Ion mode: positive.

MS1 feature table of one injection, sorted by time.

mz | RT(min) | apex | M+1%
468.392 | 13.79 | 4.7e1 | -
484.388 | 13.80 | 6.4e1 | -
158.966 | 13.80 | 3.8e1 | -
659.512 | 13.80 | 3.8e1 | -
149.959 | 13.81 | 6.5e1 | -
436.398 | 13.81 | 5.1e1 | -
154.975 | 13.81 | 3.6e1 | -
452.412 | 13.82 | 4.0e1 | -
394.346 | 13.82 | 3.7e1 | 27
600.468 | 13.82 | 3.2e1 | -
408.363 | 13.83 | 4.0e1 | -
284.916 | 13.83 | 3.0e1 | -
141.963 | 13.83 | 4.2e1 | -
379.306 | 13.83 | 3.0e1 | -
424.386 | 13.84 | 7.2e1 | -
834.623 | 13.84 | 5.8e1 | -
110.020 | 13.84 | 4.5e1 | -
672.529 | 13.85 | 3.0e1 | -
746.571 | 13.86 | 9.1e1 | -
556.451 | 13.86 | 4.4e1 | -
448.387 | 13.86 | 4.3e1 | -
760.578 | 13.86 | 3.0e1 | -
614.495 | 13.87 | 1.2e2 | -
571.477 | 13.87 | 3.3e1 | -
790.599 | 13.88 | 7.4e1 | 45
394.355 | 13.88 | 3.6e1 | -
482.410 | 13.89 | 6.0e1 | -
484.387 | 13.90 | 6.8e1 | -
615.501 | 13.90 | 4.4e1 | -
448.396 | 13.90 | 3.3e1 | 47
747.568 | 13.92 | 4.9e1 | -
450.409 | 13.92 | 4.9e1 | -
512.419 | 13.92 | 4.7e1 | -
396.345 | 13.92 | 4.7e1 | -
141.961 | 13.92 | 3.7e1 | -
584.473 | 13.92 | 3.5e1 | -
527.443 | 13.92 | 3.2e1 | -
465.405 | 13.92 | 2.9e1 | -
182.968 | 13.93 | 9.7e1 | -
452.407 | 13.93 | 7.8e1 | -
436.397 | 13.94 | 4.8e1 | -
149.025 | 13.94 | 3.4e1 | -
791.594 | 13.94 | 3.3e1 | -
746.575 | 13.94 | 1.0e2 | -
410.360 | 13.94 | 6.1e1 | -
366.325 | 13.94 | 4.9e1 | -
498.408 | 13.94 | 4.9e1 | -
223.991 | 13.95 | 6.8e1 | -
528.428 | 13.95 | 5.4e1 | -
572.454 | 13.95 | 5.0e1 | -
426.412 | 13.95 | 3.2e1 | -
380.338 | 13.95 | 3.2e1 | -
542.427 | 13.98 | 3.0e1 | -
702.545 | 13.99 | 1.2e2 | 41
496.422 | 13.99 | 4.6e1 | -
422.381 | 13.99 | 3.8e1 | -
284.919 | 13.99 | 3.2e1 | 22
528.420 | 13.99 | 5.6e1 | -
464.428 | 13.99 | 3.2e1 | -
452.415 | 14.00 | 5.8e1 | -
527.433 | 14.01 | 4.2e1 | -
380.332 | 14.01 | 3.2e1 | -
174.958 | 14.01 | 2.9e1 | -
571.471 | 14.02 | 4.9e1 | -
379.303 | 14.02 | 3.4e1 | -
145.958 | 14.02 | 3.4e1 | -
439.398 | 14.02 | 3.1e1 | -
450.414 | 14.03 | 5.1e1 | -
412.393 | 14.03 | 3.2e1 | -
186.980 | 14.04 | 6.9e1 | -
572.439 | 14.04 | 6.5e1 | -
158.966 | 14.04 | 4.7e1 | -
462.413 | 14.04 | 4.2e1 | -
284.912 | 14.04 | 3.1e1 | -
451.406 | 14.04 | 2.9e1 | -
223.989 | 14.05 | 7.2e1 | -
615.494 | 14.05 | 5.3e1 | -
141.986 | 14.05 | 6.6e1 | -
335.287 | 14.05 | 4.0e1 | -
464.422 | 14.05 | 3.7e1 | -
791.604 | 14.06 | 3.6e1 | -
394.355 | 14.06 | 3.2e1 | -
487.366 | 14.07 | 3.4e1 | -
484.386 | 14.08 | 6.1e1 | -
498.413 | 14.08 | 4.5e1 | -
476.425 | 14.08 | 3.9e1 | -
716.544 | 14.08 | 3.0e1 | -
659.521 | 14.09 | 5.8e1 | -
454.382 | 14.09 | 5.0e1 | -
571.458 | 14.09 | 4.6e1 | -
410.365 | 14.10 | 6.1e1 | -
408.369 | 14.10 | 5.1e1 | -
628.504 | 14.10 | 3.9e1 | -
426.412 | 14.10 | 3.7e1 | -
475.417 | 14.10 | 3.3e1 | -
426.408 | 14.10 | 3.9e1 | -
151.955 | 14.10 | 3.4e1 | -
478.437 | 14.10 | 3.0e1 | -
663.472 | 14.10 | 2.9e1 | -
556.444 | 14.11 | 3.3e1 | -
451.399 | 14.11 | 3.1e1 | -
438.400 | 14.12 | 8.9e1 | -
436.391 | 14.12 | 4.5e1 | -
401.288 | 14.12 | 3.0e1 | -
396.340 | 14.13 | 4.2e1 | -
410.358 | 14.14 | 7.3e1 | -
335.281 | 14.15 | 4.4e1 | -
476.420 | 14.15 | 4.4e1 | -
145.955 | 14.15 | 3.1e1 | -
438.394 | 14.16 | 9.2e1 | -
243.886 | 14.16 | 3.8e1 | -
529.446 | 14.16 | 3.6e1 | -
377.325 | 14.16 | 3.2e1 | -
553.446 | 14.16 | 3.1e1 | -
464.421 | 14.16 | 3.8e1 | -
542.433 | 14.16 | 3.6e1 | -
422.377 | 14.16 | 3.5e1 | -
702.540 | 14.18 | 8.5e1 | -
466.432 | 14.18 | 4.4e1 | -
747.574 | 14.18 | 4.1e1 | -
424.382 | 14.19 | 6.7e1 | -
141.987 | 14.20 | 6.0e1 | -
615.492 | 14.20 | 5.7e1 | -
153.954 | 14.20 | 4.0e1 | -
145.960 | 14.20 | 3.9e1 | -
672.527 | 14.20 | 3.5e1 | -
487.377 | 14.20 | 3.4e1 | -
702.547 | 14.21 | 9.4e1 | -
439.397 | 14.21 | 3.5e1 | -
529.438 | 14.21 | 3.4e1 | -
448.397 | 14.21 | 3.1e1 | -
443.346 | 14.21 | 2.9e1 | -
450.410 | 14.21 | 5.7e1 | -
662.244 | 14.21 | 4.8e1 | 38
616.472 | 14.21 | 3.8e1 | -
154.971 | 14.21 | 3.6e1 | -
572.456 | 14.22 | 5.3e1 | -
356.389 | 14.22 | 4.9e1 | -
527.434 | 14.22 | 4.2e1 | -
716.565 | 14.22 | 4.1e1 | -
556.450 | 14.22 | 4.0e1 | -
141.960 | 14.22 | 3.8e1 | -
158.966 | 14.22 | 3.3e1 | -
100.013 | 14.22 | 3.1e1 | -
661.232 | 14.23 | 1.0e2 | -
678.259 | 14.24 | 4.7e1 | 41
462.414 | 14.24 | 4.3e1 | 48
703.547 | 14.24 | 4.1e1 | -
483.412 | 14.26 | 3.7e1 | -
616.488 | 14.26 | 3.3e1 | -
377.331 | 14.26 | 3.2e1 | -
438.394 | 14.27 | 1.1e2 | -
571.470 | 14.27 | 5.5e1 | -
526.440 | 14.27 | 1.2e2 | -
584.480 | 14.28 | 3.8e1 | -
443.332 | 14.28 | 3.6e1 | -
145.959 | 14.28 | 3.4e1 | -
530.462 | 14.28 | 3.0e1 | -
474.410 | 14.28 | 2.9e1 | -
482.410 | 14.29 | 9.3e1 | -
452.410 | 14.29 | 9.2e1 | -
223.992 | 14.29 | 8.2e1 | -
186.982 | 14.29 | 7.0e1 | -
154.978 | 14.29 | 3.5e1 | -
149.956 | 14.30 | 6.6e1 | -
165.991 | 14.30 | 3.7e1 | -
223.994 | 14.31 | 7.2e1 | -
498.416 | 14.31 | 5.0e1 | -
335.278 | 14.31 | 4.5e1 | -
529.443 | 14.31 | 4.5e1 | -
396.339 | 14.32 | 3.7e1 | -
615.494 | 14.33 | 5.5e1 | -
182.966 | 14.34 | 1.1e2 | -
424.383 | 14.34 | 6.5e1 | -
571.470 | 14.34 | 5.4e1 | -
540.455 | 14.34 | 4.8e1 | -
313.911 | 14.34 | 3.1e1 | -
422.370 | 14.35 | 4.7e1 | -
703.555 | 14.35 | 3.5e1 | -
438.400 | 14.36 | 9.5e1 | -
661.235 | 14.36 | 3.9e1 | -
553.440 | 14.36 | 2.9e1 | -
410.363 | 14.37 | 6.2e1 | -
659.524 | 14.37 | 3.7e1 | -
476.428 | 14.38 | 5.3e1 | -
529.449 | 14.38 | 4.6e1 | -
661.248 | 14.38 | 3.0e1 | -
245.887 | 14.38 | 2.9e1 | -
496.426 | 14.39 | 7.4e1 | -
616.483 | 14.39 | 3.9e1 | -
423.357 | 14.40 | 3.8e1 | -
483.406 | 14.40 | 3.7e1 | -
151.952 | 14.40 | 3.5e1 | -
379.310 | 14.40 | 3.1e1 | -
462.411 | 14.42 | 3.6e1 | -
482.413 | 14.43 | 9.7e1 | -
394.350 | 14.43 | 4.6e1 | -
436.392 | 14.43 | 3.5e1 | -
396.338 | 14.43 | 4.7e1 | -
380.335 | 14.43 | 3.4e1 | -
572.454 | 14.44 | 5.5e1 | -
476.422 | 14.44 | 5.5e1 | -
512.427 | 14.45 | 5.1e1 | -
141.958 | 14.45 | 4.0e1 | -
452.414 | 14.46 | 1.0e2 | -
149.026 | 14.46 | 4.1e1 | -
439.393 | 14.46 | 3.5e1 | -
408.368 | 14.47 | 6.2e1 | -
746.562 | 14.47 | 5.8e1 | -
443.339 | 14.47 | 4.4e1 | -
465.413 | 14.47 | 4.2e1 | -
498.408 | 14.48 | 4.7e1 | -
396.345 | 14.48 | 4.2e1 | -
410.357 | 14.49 | 6.9e1 | 44
616.475 | 14.49 | 4.1e1 | -
462.408 | 14.49 | 4.1e1 | -
423.345 | 14.49 | 4.0e1 | -
438.389 | 14.49 | 1.0e2 | -
466.437 | 14.49 | 7.6e1 | -
475.414 | 14.49 | 5.4e1 | -
506.468 | 14.49 | 3.4e1 | -
490.442 | 14.50 | 4.9e1 | -
468.387 | 14.50 | 4.6e1 | -
556.456 | 14.50 | 4.3e1 | -
584.484 | 14.50 | 3.7e1 | -
504.457 | 14.52 | 3.3e1 | -
241.891 | 14.52 | 3.2e1 | -
474.408 | 14.52 | 3.0e1 | -
438.393 | 14.53 | 9.0e1 | -
492.461 | 14.53 | 5.2e1 | -
427.384 | 14.53 | 5.1e1 | -
540.444 | 14.53 | 4.5e1 | -
284.916 | 14.53 | 4.2e1 | -
576.551 | 14.53 | 3.0e1 | -
443.333 | 14.53 | 2.9e1 | -
401.289 | 14.54 | 3.4e1 | -
530.460 | 14.55 | 3.6e1 | -
141.985 | 14.56 | 7.1e1 | -
488.421 | 14.56 | 3.9e1 | -
790.596 | 14.56 | 3.6e1 | -
256.918 | 14.56 | 3.2e1 | -
411.365 | 14.56 | 3.0e1 | -
476.429 | 14.57 | 5.3e1 | -
142.993 | 14.57 | 4.2e1 | -
445.332 | 14.57 | 4.1e1 | -
367.197 | 14.57 | 4.0e1 | -
672.525 | 14.57 | 3.4e1 | -
423.338 | 14.57 | 3.3e1 | -
580.587 | 14.57 | 2.9e1 | -
182.966 | 14.58 | 1.1e2 | -
466.438 | 14.58 | 8.0e1 | -
464.427 | 14.58 | 6.3e1 | -
243.886 | 14.58 | 5.7e1 | -
115.967 | 14.58 | 4.1e1 | -
592.582 | 14.58 | 3.6e1 | -
616.485 | 14.58 | 3.6e1 | -
448.389 | 14.58 | 3.5e1 | -
479.441 | 14.58 | 3.3e1 | -
552.540 | 14.58 | 3.2e1 | -
485.388 | 14.58 | 3.0e1 | -
421.361 | 14.59 | 4.3e1 | -
615.502 | 14.59 | 3.8e1 | -
145.959 | 14.59 | 3.4e1 | -
377.330 | 14.59 | 3.0e1 | -
478.438 | 14.60 | 6.4e1 | -
450.412 | 14.60 | 5.5e1 | -
476.420 | 14.60 | 4.9e1 | -
672.535 | 14.60 | 3.6e1 | -
550.543 | 14.60 | 3.2e1 | -
495.466 | 14.60 | 3.1e1 | -
548.519 | 14.60 | 3.0e1 | -
412.392 | 14.60 | 3.0e1 | -
452.419 | 14.61 | 9.2e1 | 44
223.990 | 14.61 | 8.8e1 | -
542.433 | 14.61 | 4.8e1 | -
379.307 | 14.61 | 3.8e1 | -
528.422 | 14.62 | 8.9e1 | -
615.493 | 14.62 | 4.5e1 | -
674.482 | 14.62 | 4.3e1 | 63
571.462 | 14.62 | 4.1e1 | -
545.316 | 14.62 | 3.3e1 | -
481.446 | 14.63 | 3.3e1 | -
512.417 | 14.64 | 6.0e1 | -
490.438 | 14.64 | 5.6e1 | -
476.427 | 14.65 | 6.1e1 | -
408.372 | 14.65 | 5.1e1 | -
548.510 | 14.65 | 3.9e1 | -
494.815 | 14.65 | 3.8e1 | -
532.489 | 14.65 | 3.0e1 | -
421.355 | 14.65 | 4.9e1 | -
491.441 | 14.65 | 3.2e1 | -
580.578 | 14.65 | 3.1e1 | -
442.439 | 14.65 | 3.0e1 | -
644.495 | 14.65 | 3.0e1 | -
394.349 | 14.66 | 3.7e1 | -
628.497 | 14.67 | 4.1e1 | -
703.557 | 14.67 | 3.1e1 | -
448.388 | 14.67 | 3.0e1 | -
438.394 | 14.68 | 8.1e1 | 45
440.363 | 14.68 | 7.6e1 | -
140.998 | 14.68 | 7.5e1 | -
440.425 | 14.68 | 5.3e1 | -
475.419 | 14.68 | 5.0e1 | -
556.443 | 14.68 | 4.4e1 | -
628.514 | 14.68 | 4.3e1 | -
145.958 | 14.68 | 3.8e1 | -
522.506 | 14.68 | 3.5e1 | -
462.405 | 14.68 | 3.5e1 | -
538.531 | 14.68 | 3.5e1 | -
445.333 | 14.69 | 4.4e1 | -
426.416 | 14.69 | 3.2e1 | -
549.507 | 14.69 | 3.2e1 | -
141.984 | 14.70 | 8.5e1 | -
410.359 | 14.70 | 7.7e1 | -
480.459 | 14.70 | 7.1e1 | -
424.381 | 14.70 | 6.3e1 | -
576.538 | 14.70 | 3.4e1 | -
419.342 | 14.70 | 3.1e1 | -
637.317 | 14.71 | 7.2e1 | 47
469.320 | 14.71 | 4.1e1 | -
659.523 | 14.71 | 4.1e1 | -
536.526 | 14.71 | 3.9e1 | -
144.986 | 14.71 | 3.8e1 | -
151.952 | 14.71 | 3.1e1 | -
513.434 | 14.72 | 3.2e1 | -
454.375 | 14.73 | 6.8e1 | -
256.265 | 14.74 | 8.6e1 | -
616.480 | 14.74 | 3.4e1 | -
746.576 | 14.75 | 5.0e1 | -
508.487 | 14.75 | 4.7e1 | -
505.453 | 14.75 | 3.4e1 | -
526.437 | 14.76 | 9.2e1 | 47
223.993 | 14.76 | 8.6e1 | -
113.016 | 14.76 | 4.7e1 | -
380.335 | 14.76 | 4.3e1 | -
165.990 | 14.76 | 3.3e1 | -
464.420 | 14.76 | 6.2e1 | -
427.399 | 14.76 | 3.3e1 | -
478.439 | 14.77 | 9.0e1 | -
468.464 | 14.77 | 4.4e1 | -
594.588 | 14.77 | 3.7e1 | -
441.356 | 14.77 | 3.1e1 | -
435.362 | 14.77 | 2.9e1 | -
454.447 | 14.78 | 5.7e1 | -
366.327 | 14.78 | 5.4e1 | -
439.393 | 14.78 | 4.5e1 | -
421.350 | 14.78 | 3.9e1 | -
470.467 | 14.78 | 3.4e1 | -
546.504 | 14.78 | 3.1e1 | -
495.478 | 14.78 | 3.1e1 | -
379.312 | 14.79 | 4.3e1 | -
394.346 | 14.79 | 4.1e1 | -
357.260 | 14.79 | 3.1e1 | -
452.415 | 14.80 | 9.3e1 | -
467.445 | 14.80 | 4.1e1 | -
531.464 | 14.80 | 3.5e1 | -
486.397 | 14.80 | 3.3e1 | -
488.432 | 14.80 | 3.2e1 | -
560.513 | 14.81 | 4.6e1 | -
422.378 | 14.81 | 4.4e1 | -
436.392 | 14.81 | 3.5e1 | -
488.421 | 14.81 | 3.2e1 | -
548.508 | 14.82 | 5.8e1 | -
646.621 | 14.82 | 2.9e1 | -
484.396 | 14.82 | 9.0e1 | 40
498.407 | 14.82 | 7.8e1 | -
335.281 | 14.82 | 5.7e1 | -
462.411 | 14.82 | 4.3e1 | -
443.344 | 14.82 | 4.1e1 | -
604.583 | 14.82 | 3.7e1 | -
419.346 | 14.82 | 3.7e1 | -
470.474 | 14.82 | 3.4e1 | -
421.359 | 14.82 | 3.4e1 | -
399.313 | 14.82 | 3.1e1 | -
570.470 | 14.83 | 8.4e1 | -
494.473 | 14.83 | 7.9e1 | -
144.982 | 14.83 | 4.2e1 | -
540.559 | 14.83 | 3.9e1 | -
451.395 | 14.83 | 3.7e1 | -
528.428 | 14.84 | 1.1e2 | -
550.530 | 14.84 | 5.7e1 | -
479.439 | 14.84 | 5.3e1 | -
422.370 | 14.84 | 5.1e1 | -
391.294 | 14.84 | 3.4e1 | -
480.451 | 14.85 | 8.9e1 | -
529.442 | 14.85 | 6.0e1 | -
448.386 | 14.85 | 4.2e1 | -
672.534 | 14.85 | 3.8e1 | -
394.350 | 14.85 | 3.7e1 | -
790.594 | 14.85 | 3.7e1 | -
512.419 | 14.86 | 6.2e1 | -
542.441 | 14.86 | 5.7e1 | -
659.526 | 14.86 | 4.4e1 | -
608.625 | 14.86 | 3.7e1 | -
425.377 | 14.86 | 3.4e1 | -
716.558 | 14.86 | 3.1e1 | -
549.505 | 14.87 | 3.6e1 | -
475.414 | 14.87 | 6.4e1 | -
556.452 | 14.87 | 5.8e1 | -
522.506 | 14.87 | 5.2e1 | -
